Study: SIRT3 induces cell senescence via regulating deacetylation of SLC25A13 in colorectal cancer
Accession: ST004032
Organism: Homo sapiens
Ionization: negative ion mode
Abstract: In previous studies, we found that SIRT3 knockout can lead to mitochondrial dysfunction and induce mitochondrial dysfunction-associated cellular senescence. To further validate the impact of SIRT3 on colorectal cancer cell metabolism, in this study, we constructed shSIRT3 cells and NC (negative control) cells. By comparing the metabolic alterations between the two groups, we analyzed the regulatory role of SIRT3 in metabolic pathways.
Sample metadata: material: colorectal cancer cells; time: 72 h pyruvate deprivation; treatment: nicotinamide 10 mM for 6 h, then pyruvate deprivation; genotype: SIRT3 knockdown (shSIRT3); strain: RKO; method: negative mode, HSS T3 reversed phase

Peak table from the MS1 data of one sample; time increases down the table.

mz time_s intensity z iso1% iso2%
326.9018 447 5.0e5 - - -
375.8417 447 4.7e5 1 15 34
134.8632 447 4.4e5 - - -
180.9714 447 4.1e5 - - -
371.8994 447 2.6e5 - - -
248.9592 447 2.2e5 - - -
394.8889 447 2.0e5 - - -
136.8614 447 2.0e5 - - -
162.8917 447 1.9e5 - - -
262.9106 447 1.8e5 - - -
200.9637 448 6.7e5 - - -
171.1009 448 2.8e5 - - -
362.1014 449 2.7e5 - - -
443.8289 449 1.7e5 - - -
275.9173 450 3.0e5 - - -
157.0852 450 2.0e5 - - -
101.0225 451 2.0e6 - - -
151.0382 452 2.1e5 - - -
103.9183 455 1.5e6 - - -
153.0539 456 3.9e5 - - -
88.9833 459 1.9e5 - - -
101.0225 461 1.9e6 - - -
196.8928 462 3.0e5 - - -
102.9549 462 2.8e5 - - -
164.9553 462 2.7e5 - - -
80.9150 462 2.4e5 - - -
112.0497 462 2.0e5 - - -
78.9572 463 1.4e6 - - -
122.8922 464 4.7e5 - - -
224.8255 466 1.8e5 - - -
197.8063 467 1.7e6 - - -
197.9008 467 6.7e5 - - -
127.0382 467 1.8e5 - - -
199.8034 469 8.7e5 - - -
187.8718 469 2.6e5 - - -
141.8662 470 2.3e5 - - -
189.8689 470 1.8e5 - - -
222.8284 470 2.2e5 - - -
101.0225 471 1.8e6 - - -
122.0228 471 1.1e6 - - -
